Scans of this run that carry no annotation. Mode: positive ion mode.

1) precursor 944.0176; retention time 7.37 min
* 153.0515,54
* 226.9448,45
* 293.8640,39
* 357.8859,34
* 361.8957,34
* 362.9225,51
* 537.1840,40
* 603.3287,40
* 707.9191,38
* 820.8083,35
* 855.1210,37
* 874.8586,42
* 886.9860,38
* 944.0195,100

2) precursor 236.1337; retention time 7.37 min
* 128.2627,12
* 234.1441,100

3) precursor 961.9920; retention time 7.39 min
* 158.9591,22
* 216.9279,33
* 226.9340,21
* 298.9248,24
* 375.3111,21
* 452.1659,21
* 513.2259,26
* 615.4691,23
* 813.7928,22
* 828.7935,23
* 857.0137,22
* 870.7488,26
* 959.5294,26
* 959.9559,100

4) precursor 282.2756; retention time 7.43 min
* 121.0112,30
* 123.1133,30
* 128.1074,31
* 142.1295,33
* 167.1328,31
* 181.9892,33
* 210.1951,32
* 220.9390,32
* 226.2243,32
* 244.1405,37
* 244.2369,31
* 247.2346,41
* 266.2611,33
* 282.2795,100

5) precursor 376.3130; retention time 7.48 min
* 174.9410,33
* 175.0305,43
* 226.9522,44
* 310.8725,23
* 372.8363,24
* 374.2326,28
* 374.3097,100

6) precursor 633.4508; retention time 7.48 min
* 90.9763,23
* 226.9430,35
* 250.1855,26
* 354.2697,30
* 362.9286,61
* 364.9390,34
* 430.9169,24
* 431.9355,33
* 498.9224,29
* 524.2641,22
* 578.1332,23
* 585.9260,28
* 630.5264,22
* 633.4441,100

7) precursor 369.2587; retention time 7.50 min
* 153.0811,87
* 239.0760,100
* 281.1789,81
* 299.1932,90
* 313.2770,65
* 333.8235,85
* 355.2101,12
* 365.4330,58
* 366.6896,58

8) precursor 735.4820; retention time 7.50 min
* 147.0399,12
* 158.9677,24
* 226.9561,28
* 227.9575,15
* 245.0709,18
* 351.1929,16
* 362.9225,12
* 410.1695,13
* 435.1259,13
* 519.4442,18
* 560.8541,18
* 699.8928,16
* 701.4259,22
* 735.4788,100

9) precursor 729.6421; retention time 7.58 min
* 143.9409,19
* 226.9523,14
* 294.9298,16
* 305.1755,13
* 376.3140,100
* 377.3071,11
* 377.3123,12
* 377.3354,19
* 379.3283,15
* 383.0548,12
* 390.9677,12
* 686.4012,18
* 692.3584,14
* 721.7818,16

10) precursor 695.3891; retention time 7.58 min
* 277.1854,25
* 346.1800,27
* 424.9037,29
* 425.2862,28
* 430.9186,28
* 488.8551,32
* 566.8758,28
* 614.1423,27
* 629.5174,32
* 632.3570,27
* 674.4037,26
* 692.4513,28
* 692.9241,34
* 695.3956,100

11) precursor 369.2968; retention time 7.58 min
* 121.0616,29
* 186.8868,31
* 236.1311,25
* 301.2110,24
* 329.2615,28
* 346.0948,25
* 369.2951,100

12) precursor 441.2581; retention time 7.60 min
* 179.1437,10
* 226.9433,7
* 237.0925,6
* 306.8886,9
* 308.8932,9
* 349.9712,6
* 355.1770,9
* 370.6914,7
* 441.2611,100

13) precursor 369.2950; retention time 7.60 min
* 236.8382,6
* 242.8455,18
* 243.9323,8
* 252.8781,22
* 300.1964,21
* 349.3163,12
* 356.8857,5
* 366.0921,7
* 369.2993,100

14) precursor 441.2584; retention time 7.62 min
* 261.7404,3
* 306.9026,6
* 365.3385,10
* 388.2768,8
* 437.8293,5
* 439.1380,4
* 441.2614,100

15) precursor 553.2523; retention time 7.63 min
* 226.9464,14
* 269.1333,12
* 288.9348,15
* 309.1731,14
* 420.1826,11
* 503.0337,10
* 510.0034,13
* 518.3253,16
* 519.1185,9
* 528.0170,19
* 530.2512,13
* 540.9001,14
* 550.3047,11
* 553.2539,100

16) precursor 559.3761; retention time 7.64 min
* 209.2267,6
* 220.9301,20
* 223.2817,12
* 233.1647,20
* 288.9143,20
* 357.7960,8
* 362.9115,15
* 423.1003,18
* 424.8708,11
* 426.2010,19
* 489.0134,15
* 552.6226,12
* 557.5931,10
* 559.3812,100

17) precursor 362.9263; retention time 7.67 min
* 158.9638,37
* 226.9424,100
* 293.1857,30
* 319.2092,40
* 321.2250,38
* 361.1922,18
* 361.2690,42

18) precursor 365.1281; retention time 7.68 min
* 158.9711,41
* 184.8923,35
* 226.9541,34
* 227.9457,22
* 279.2336,33
* 323.2257,36
* 325.2180,24
* 333.2642,28
* 362.2407,30
* 362.2786,9
* 363.2604,17
* 365.1296,100

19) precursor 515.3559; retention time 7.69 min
* 264.9151,16
* 269.0060,12
* 306.9968,9
* 311.7014,12
* 312.1021,9
* 430.8899,8
* 498.8421,11
* 512.8165,6
* 515.3582,100

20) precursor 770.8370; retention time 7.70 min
* 158.9254,57
* 158.9555,33
* 226.9284,52
* 226.9494,100
* 327.9881,38
* 430.9287,37
* 498.9235,50
* 553.2594,39
* 566.8857,96
* 608.8813,34
* 635.8706,47
* 660.2705,40
* 702.8722,42
* 768.4991,38

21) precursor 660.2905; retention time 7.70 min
* 120.9850,42
* 226.9516,100
* 320.1596,40
* 327.1560,36
* 349.2233,42
* 362.9307,42
* 391.2709,45
* 406.8235,45
* 429.7463,42
* 437.2216,49
* 439.2256,40
* 502.9044,41
* 617.5159,41
* 660.2977,39

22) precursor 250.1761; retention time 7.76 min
* 195.0914,46
* 200.9560,13
* 250.1784,100

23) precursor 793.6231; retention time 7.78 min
* 150.0946,36
* 206.1497,29
* 221.1749,59
* 226.9514,36
* 250.1759,52
* 266.1753,36
* 286.8316,31
* 362.3062,43
* 379.9382,31
* 408.3075,100
* 434.8869,31
* 681.3701,36
* 705.4933,31
* 749.6437,34

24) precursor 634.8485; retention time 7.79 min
* 158.9600,49
* 205.8297,39
* 221.8903,39
* 226.9462,100
* 249.1830,39
* 252.1355,52
* 262.2016,57
* 327.1639,44
* 362.9229,68
* 430.9240,45
* 431.9161,37
* 551.8665,53
* 571.2928,38
* 631.3131,42

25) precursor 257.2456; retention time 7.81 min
* 95.1077,31
* 117.0918,30
* 125.0957,46
* 131.1030,36
* 134.1237,31
* 135.1190,32
* 153.1283,34
* 157.1267,41
* 181.1045,40
* 187.1647,37
* 187.2110,32
* 189.9825,47
* 201.9362,32
* 257.2429,100

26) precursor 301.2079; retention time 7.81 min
* 172.1803,18
* 257.2458,80
* 258.0509,75
* 258.1500,80
* 258.2541,100
* 263.1691,77
* 263.8831,71
* 265.1747,57
* 299.1735,45
* 299.1976,45

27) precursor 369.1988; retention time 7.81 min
* 252.8690,15
* 299.1838,13
* 301.2117,100
* 302.2107,29
* 350.3479,13
* 351.2761,13
* 363.1397,7
* 367.2017,14
* 367.2711,12
* 369.2003,11

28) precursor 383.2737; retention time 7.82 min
* 214.1003,22
* 245.9542,21
* 295.1970,35
* 313.2111,27
* 357.6800,15
* 381.0093,22
* 383.2748,100

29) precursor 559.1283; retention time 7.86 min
* 109.0634,10
* 173.0721,8
* 205.1107,9
* 216.9082,10
* 226.9528,12
* 342.9187,6
* 352.9008,10
* 356.9353,13
* 405.2562,9
* 424.8883,12
* 425.8652,7
* 552.3713,6
* 557.5193,11
* 559.1306,100

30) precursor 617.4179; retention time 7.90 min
* 249.1889,12
* 276.8743,14
* 293.2338,12
* 327.0301,13
* 329.6592,10
* 362.9271,11
* 365.1638,12
* 393.3407,10
* 414.2759,14
* 430.9273,10
* 547.7634,11
* 571.4134,12
* 601.7667,11
* 617.4234,100

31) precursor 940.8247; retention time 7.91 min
* 226.9514,100
* 242.9325,50
* 259.9437,48
* 301.2181,36
* 314.9180,43
* 334.8141,36
* 362.9005,44
* 430.9111,57
* 435.1642,42
* 575.8248,29
* 601.5129,27
* 770.8517,62
* 872.8250,32
* 925.7654,28

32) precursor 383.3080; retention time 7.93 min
* 176.0668,17
* 187.9167,18
* 260.3029,9
* 363.8600,7
* 366.3662,10
* 383.3124,100

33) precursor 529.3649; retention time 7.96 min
* 132.9873,21
* 159.9632,29
* 197.1537,24
* 234.8545,24
* 362.9343,20
* 421.8976,27
* 430.7162,22
* 446.9254,24
* 463.2026,23
* 483.3743,27
* 525.8284,22
* 526.2667,27
* 527.0477,29
* 529.3691,100

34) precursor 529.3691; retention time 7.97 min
* 220.1320,12
* 226.9582,25
* 289.8690,11
* 319.1950,11
* 458.9119,16
* 509.4144,14
* 513.3616,8
* 516.0618,13
* 524.8065,8
* 525.8192,16
* 526.3304,10
* 527.1435,11
* 527.4804,13
* 529.3705,100

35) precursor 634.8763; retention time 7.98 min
* 226.9503,71
* 294.9286,37
* 302.2169,34
* 331.3521,47
* 352.1450,29
* 362.9258,65
* 430.9121,100
* 432.1795,29
* 432.9080,40
* 498.8991,34
* 540.7608,32
* 593.6013,33
* 632.5369,27
* 633.1227,34

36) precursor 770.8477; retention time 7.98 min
* 158.9601,41
* 214.1173,44
* 216.9134,45
* 226.9461,100
* 270.9843,36
* 362.9323,46
* 388.8375,34
* 430.9118,49
* 498.8978,53
* 499.9046,42
* 502.0473,42
* 566.8934,85
* 567.8932,44
* 770.8410,41

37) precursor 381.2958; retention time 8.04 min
* 124.9908,2
* 328.7812,13
* 376.8475,12
* 379.1732,8
* 381.2956,100

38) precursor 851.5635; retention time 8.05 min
* 210.1893,62
* 243.9321,64
* 245.9349,58
* 319.9279,77
* 338.0920,67
* 460.9948,67
* 542.2938,58
* 583.8851,65
* 641.1859,73
* 675.9871,58
* 781.9474,83
* 804.7797,97
* 847.4218,59
* 851.5736,100

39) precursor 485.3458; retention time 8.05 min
* 120.9061,35
* 141.0991,5
* 226.9522,40
* 241.2228,31
* 248.1434,34
* 380.8609,28
* 407.2407,31
* 424.8583,22
* 466.3734,15
* 482.3114,52
* 485.3434,100

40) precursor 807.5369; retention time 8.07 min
* 226.9579,36
* 227.9575,35
* 228.9562,37
* 261.0384,39
* 265.2743,27
* 298.9247,50
* 320.8538,33
* 388.8842,27
* 430.9262,29
* 442.8234,28
* 536.3447,37
* 762.5010,31
* 805.5695,31
* 807.5477,100

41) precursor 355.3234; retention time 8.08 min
* 129.0687,23
* 147.0784,18
* 175.9636,26
* 177.1325,20
* 219.1732,20
* 227.1799,21
* 313.2876,18
* 321.2354,21
* 331.3017,100
* 332.3087,19
* 335.1958,17
* 336.6586,19
* 349.3193,20
* 353.1579,19

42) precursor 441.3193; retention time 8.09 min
* 233.1463,29
* 263.0553,80
* 288.9276,73
* 305.1752,63
* 352.0365,100
* 433.1521,57
* 439.1749,51
* 439.2166,24

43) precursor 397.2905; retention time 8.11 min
* 154.0456,9
* 179.1409,10
* 226.9462,11
* 260.1712,12
* 275.0423,9
* 292.8723,9
* 313.1611,10
* 353.2963,8
* 354.2768,10
* 354.7943,8
* 374.1864,9
* 395.2244,12
* 395.2649,10
* 397.2915,100

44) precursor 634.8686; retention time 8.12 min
* 132.0685,26
* 147.0424,31
* 158.9654,61
* 173.1345,25
* 226.9504,82
* 228.9505,35
* 309.8942,26
* 362.9277,100
* 385.2509,29
* 430.9125,36
* 498.8998,28
* 501.4455,30
* 557.1701,23
* 629.4114,38

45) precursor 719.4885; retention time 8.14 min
* 158.9681,26
* 228.9568,24
* 271.2075,19
* 285.7771,32
* 310.8203,29
* 362.9385,27
* 385.2361,21
* 404.9112,20
* 515.9134,22
* 664.4661,21
* 673.4694,22
* 700.9902,21
* 716.6619,21
* 719.4935,100

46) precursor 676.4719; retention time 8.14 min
* 135.0010,84
* 224.8914,82
* 226.9542,100
* 230.9306,71
* 250.9514,65
* 346.7917,82
* 404.9192,90
* 430.9274,65
* 487.4441,67
* 498.8780,73
* 524.8347,67
* 659.3916,65
* 674.6371,78
* 674.8439,80

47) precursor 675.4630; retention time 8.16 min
* 158.9654,14
* 203.0375,15
* 226.9514,23
* 268.9568,17
* 337.0937,17
* 371.1779,14
* 447.9229,19
* 472.9293,14
* 498.8949,17
* 515.6685,15
* 541.8350,21
* 625.2200,14
* 648.8792,18
* 675.4608,100

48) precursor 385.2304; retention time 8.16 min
* 287.1241,40
* 341.7982,37
* 382.2993,37
* 383.1754,33
* 383.2828,30
* 385.2360,100

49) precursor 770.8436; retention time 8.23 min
* 158.9655,22
* 182.0322,21
* 220.1676,20
* 226.9510,100
* 264.9702,20
* 362.9219,38
* 430.9193,35
* 498.8931,39
* 566.8872,27
* 567.7625,16
* 568.9059,22
* 634.8721,19
* 702.8668,17
* 745.1693,23

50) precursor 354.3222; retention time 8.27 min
* 95.0318,27
* 101.0476,36
* 131.0959,18
* 276.1625,46
* 295.2860,40
* 296.2951,30
* 298.1411,30
* 313.2937,70
* 331.3012,100
* 332.3021,52
* 333.2969,31
* 333.3224,24
* 334.3187,41
* 352.1825,30

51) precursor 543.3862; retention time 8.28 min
* 135.0077,8
* 205.1871,13
* 226.9611,9
* 271.9844,9
* 338.9634,9
* 342.3208,11
* 425.9214,8
* 515.6774,9
* 540.1915,10
* 540.8301,8
* 541.5477,8
* 541.6403,11
* 541.8256,12
* 543.3848,100

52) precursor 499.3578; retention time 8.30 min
* 156.9518,9
* 158.9646,8
* 226.9508,57
* 288.1740,9
* 294.9469,11
* 320.8614,9
* 362.9244,22
* 384.1971,9
* 430.9207,14
* 460.1366,12
* 491.0490,9
* 496.3323,9
* 497.3284,10
* 499.3566,100

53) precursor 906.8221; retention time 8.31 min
* 158.9600,21
* 226.9539,100
* 244.9186,19
* 352.9001,22
* 362.9151,17
* 362.9419,18
* 420.8519,23
* 498.8906,20
* 500.9200,22
* 510.7722,17
* 634.8777,32
* 704.8362,18
* 839.8437,18
* 872.8361,19

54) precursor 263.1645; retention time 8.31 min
* 148.9771,89
* 196.1685,100
* 220.2739,95
* 261.0292,95
* 261.1160,98
* 261.1417,98

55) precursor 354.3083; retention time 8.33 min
* 95.0299,25
* 102.0443,22
* 158.9654,25
* 217.0747,24
* 240.2070,22
* 243.0191,22
* 261.2253,24
* 296.2862,32
* 311.2587,27
* 313.2850,34
* 331.3028,100
* 333.2933,24
* 336.2648,22
* 354.3112,29

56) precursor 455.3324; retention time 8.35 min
* 219.0350,7
* 226.9493,6
* 230.9213,6
* 279.8460,7
* 297.2964,7
* 318.0192,6
* 323.1471,7
* 362.9230,8
* 370.3350,8
* 371.1858,8
* 388.8376,6
* 440.2396,7
* 452.2638,7
* 455.3340,100

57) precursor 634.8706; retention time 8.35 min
* 158.9587,29
* 226.9517,21
* 249.1447,27
* 271.0499,22
* 294.9344,37
* 298.2305,29
* 329.2001,22
* 362.9289,100
* 430.9074,76
* 432.9202,24
* 503.3952,26
* 533.3261,27
* 602.6600,22
* 632.4307,37

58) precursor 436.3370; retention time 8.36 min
* 160.9641,28
* 185.8869,19
* 232.8913,28
* 249.2034,100
* 264.1931,23
* 266.1929,25
* 278.2122,56
* 294.2057,24
* 301.2144,27
* 320.8543,27
* 386.8191,19
* 390.3351,26

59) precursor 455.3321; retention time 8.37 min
* 226.9493,23
* 235.1322,16
* 251.1909,13
* 266.1832,13
* 320.8561,15
* 324.6875,14
* 368.8543,12
* 387.1324,12
* 413.2636,13
* 414.2716,13
* 452.8186,20
* 453.4583,17
* 453.4880,12
* 455.3304,100

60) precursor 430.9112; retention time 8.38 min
* 79.9837,35
* 90.9783,29
* 158.9605,21
* 226.9515,100
* 227.2771,15
* 227.9609,25
* 228.0240,6
* 267.1290,27
* 362.9117,16
* 428.2210,24
* 428.3157,22
* 429.3131,22
* 429.3420,23

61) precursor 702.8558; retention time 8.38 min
* 226.9513,84
* 226.9913,37
* 294.9435,30
* 362.9240,33
* 363.9209,33
* 430.9193,100
* 431.9123,37
* 498.2021,37
* 498.9036,55
* 567.8336,32
* 634.8771,64
* 647.5571,30
* 699.4854,33
* 699.9679,40

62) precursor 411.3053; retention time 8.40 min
* 277.1325,12
* 333.0791,13
* 362.8094,13
* 409.1712,14
* 409.1994,9
* 409.2678,25
* 411.3076,100

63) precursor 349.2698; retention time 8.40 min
* 177.0719,12
* 234.8729,100
* 347.0620,30

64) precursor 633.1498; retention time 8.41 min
* 128.9807,21
* 158.9582,20
* 362.9242,98
* 365.0419,17
* 430.9102,28
* 431.9358,18
* 498.8922,18
* 498.9265,26
* 499.9060,17
* 500.8979,25
* 538.9485,18
* 630.4169,17
* 631.4378,26
* 633.1483,100

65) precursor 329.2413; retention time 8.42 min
* 201.1932,37
* 267.2043,20
* 268.1682,16
* 286.2823,30
* 292.2262,24
* 293.8411,7
* 313.2711,7
* 329.2427,100

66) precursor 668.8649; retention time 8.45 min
* 175.0387,35
* 220.9365,33
* 275.1618,50
* 294.9406,33
* 362.9324,68
* 369.2870,31
* 394.9018,31
* 430.9097,100
* 532.9089,30
* 601.2108,33
* 647.4417,46
* 666.3764,55
* 667.1393,43
* 667.1884,61

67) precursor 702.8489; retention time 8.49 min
* 158.9622,29
* 226.9538,42
* 361.3206,20
* 362.9256,53
* 363.9411,20
* 430.9174,100
* 431.9269,49
* 498.9570,22
* 547.2455,17
* 566.8738,42
* 670.4344,19
* 683.7855,20
* 699.9722,19
* 700.9730,17

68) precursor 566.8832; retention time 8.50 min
* 205.8090,15
* 226.9477,17
* 255.1522,21
* 294.9637,18
* 362.9201,22
* 362.9539,19
* 430.9170,100
* 431.9160,19
* 498.9081,19
* 499.1615,22
* 532.3516,21
* 534.3281,18
* 563.3835,18
* 564.3760,15

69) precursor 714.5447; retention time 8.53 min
* 90.9725,28
* 184.8853,24
* 226.9582,22
* 285.1714,21
* 311.9296,21
* 446.8410,38
* 447.2873,50
* 447.8808,32
* 448.2895,22
* 498.8683,27
* 588.5352,22
* 646.4884,35
* 678.4305,25
* 714.5508,100

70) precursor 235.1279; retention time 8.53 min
* 233.0947,34
* 235.1289,100

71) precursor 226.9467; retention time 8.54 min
* 90.9816,100
* 128.8813,33
* 143.9612,48
* 151.1202,50
* 158.9633,80
* 161.0577,31
* 162.0037,33
* 181.9892,43
* 185.1009,45
* 191.1748,9
* 192.1888,35
* 199.0671,48
* 203.1370,13
* 209.1261,44

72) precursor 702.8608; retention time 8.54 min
* 90.9783,25
* 158.9629,22
* 174.9569,24
* 226.9471,36
* 231.9024,22
* 362.9258,40
* 390.2009,26
* 430.9124,100
* 498.8988,31
* 566.8821,35
* 567.8860,23
* 686.7250,27
* 693.7107,24
* 700.5210,32

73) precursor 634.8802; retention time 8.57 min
* 158.9650,46
* 226.9507,32
* 295.1320,19
* 362.9261,54
* 363.9368,22
* 430.9221,100
* 470.2161,24
* 498.9050,25
* 520.7347,18
* 566.9077,24
* 587.3106,25
* 604.3820,20
* 620.6562,19
* 633.3293,20

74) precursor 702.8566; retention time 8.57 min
* 158.9626,28
* 226.9508,59
* 227.9612,22
* 252.8721,26
* 430.9151,100
* 430.9606,23
* 431.9254,27
* 498.9159,30
* 566.8873,23
* 634.8980,26
* 641.1569,26
* 652.7443,24
* 660.1076,23
* 700.4321,24

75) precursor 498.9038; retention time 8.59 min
* 100.0379,22
* 128.1369,13
* 158.9644,34
* 225.0974,16
* 226.9521,100
* 227.9551,18
* 270.9880,17
* 294.9336,25
* 299.1872,19
* 360.3309,15
* 362.9220,18
* 432.9088,14
* 496.8220,14
* 497.1148,17

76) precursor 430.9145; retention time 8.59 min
* 158.9648,36
* 226.9499,100
* 227.9503,18
* 228.0332,7
* 229.0051,16
* 233.1195,16
* 294.9507,22
* 361.3100,14
* 362.9196,32
* 362.9250,31
* 363.2761,13
* 365.0004,13
* 399.4789,15
* 428.3038,10

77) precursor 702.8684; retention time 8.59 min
* 158.9644,23
* 226.9528,79
* 299.1940,23
* 309.3169,26
* 360.3199,23
* 362.9268,44
* 364.9357,23
* 367.2816,31
* 430.9113,100
* 546.1252,24
* 566.8902,32
* 567.9006,23
* 699.9684,27
* 700.4706,24

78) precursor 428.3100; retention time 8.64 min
* 127.0240,11
* 158.9612,12
* 180.9784,10
* 194.9967,10
* 226.9506,100
* 227.9429,13
* 227.9669,11
* 294.9299,10
* 360.3209,40
* 361.3230,16
* 361.3444,11
* 362.9218,16
* 381.8405,10
* 426.3106,11

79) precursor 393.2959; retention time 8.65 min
* 97.0937,22
* 149.0257,50
* 167.0300,23
* 199.1035,30
* 200.9557,23
* 226.9433,25
* 267.2363,21
* 280.1691,22
* 338.3557,27
* 347.2066,20
* 373.1940,23
* 391.2669,18
* 391.3141,19
* 393.2946,100

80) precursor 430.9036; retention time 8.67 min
* 146.9846,14
* 226.9507,100
* 228.9596,13
* 231.0060,13
* 294.9196,9
* 322.8681,9
* 360.3216,11
* 374.1172,9
* 388.2923,8
* 388.8416,8
* 393.2930,10
* 428.2580,10
* 429.2264,17
* 429.2626,9

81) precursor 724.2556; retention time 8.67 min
* 114.9393,51
* 213.1719,42
* 318.8539,39
* 361.0864,40
* 385.2276,52
* 400.0833,40
* 401.0791,46
* 476.1075,39
* 669.2014,44
* 683.2205,100
* 684.2376,80
* 685.2283,88
* 722.3572,73
* 724.2565,91

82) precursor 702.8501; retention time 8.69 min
* 158.9657,59
* 226.9531,61
* 251.8665,14
* 334.8215,14
* 349.1640,13
* 362.9302,40
* 365.1334,14
* 430.9148,100
* 445.1436,19
* 452.8951,13
* 459.0873,14
* 496.2719,17
* 498.9075,30
* 566.8738,23

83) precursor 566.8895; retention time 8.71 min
* 158.9592,39
* 226.9484,100
* 227.9515,21
* 294.9328,31
* 360.3261,22
* 362.9270,58
* 363.9583,28
* 430.2408,18
* 430.9168,43
* 431.9309,22
* 505.3300,27
* 563.4873,20
* 564.3380,18
* 564.4988,20

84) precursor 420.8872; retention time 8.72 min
* 216.9171,52
* 226.9542,100
* 253.9169,34
* 286.0928,40
* 302.8882,6
* 353.2623,36
* 405.3909,39
* 417.8964,11
* 419.2802,54
* 419.3338,29

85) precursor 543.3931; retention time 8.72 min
* 125.8466,29
* 207.1302,40
* 226.9670,28
* 251.1747,37
* 299.1795,25
* 336.9332,40
* 340.1625,35
* 381.2879,29
* 434.9059,28
* 472.3795,26
* 479.1952,33
* 494.0431,42
* 541.2418,46
* 543.3958,100

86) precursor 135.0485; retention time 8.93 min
* 118.0652,100
* 120.0806,74
* 121.0860,79
* 133.0794,69

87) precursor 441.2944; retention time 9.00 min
* 158.9627,43
* 319.1306,32
* 332.3234,34
* 352.3165,31
* 361.1577,31
* 362.9300,25
* 399.2113,33
* 406.7022,42
* 438.5118,25
* 438.7786,36
* 439.0746,52
* 439.2431,27
* 439.2770,53
* 441.2939,100

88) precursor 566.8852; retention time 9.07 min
* 226.9494,61
* 227.0242,15
* 227.9187,15
* 261.1063,16
* 294.6837,19
* 294.7452,17
* 294.9328,20
* 295.9423,14
* 362.9234,69
* 430.9104,100
* 431.1045,20
* 439.1252,13
* 497.3626,14
* 498.9161,16

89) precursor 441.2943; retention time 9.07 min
* 158.9654,73
* 228.9053,52
* 238.9070,75
* 330.2590,83
* 372.1948,10
* 373.0708,92
* 373.1323,100
* 400.8439,44
* 406.7068,75
* 425.2934,81
* 425.3919,77
* 438.5082,42
* 439.2796,94

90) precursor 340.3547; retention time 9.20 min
* 102.0867,15
* 111.1160,17
* 125.0978,17
* 184.1734,13
* 205.1903,14
* 226.9555,16
* 260.1234,13
* 273.1743,14
* 298.3133,10
* 303.3047,16
* 318.0657,15
* 338.0705,5
* 338.3468,32
* 340.3577,100

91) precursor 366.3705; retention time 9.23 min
* 91.9680,20
* 137.1342,22
* 184.1675,11
* 226.1551,25
* 227.9575,24
* 240.2437,13
* 252.8777,18
* 282.0707,13
* 285.0669,8
* 321.1105,23
* 349.3392,74
* 350.3617,26
* 364.3456,19
* 366.3721,100

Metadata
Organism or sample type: Homo sapiens
Mass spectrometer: maXis
Preparation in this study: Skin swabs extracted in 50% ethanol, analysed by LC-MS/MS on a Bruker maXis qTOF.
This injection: time: day 2; material: facial skin swab
Study: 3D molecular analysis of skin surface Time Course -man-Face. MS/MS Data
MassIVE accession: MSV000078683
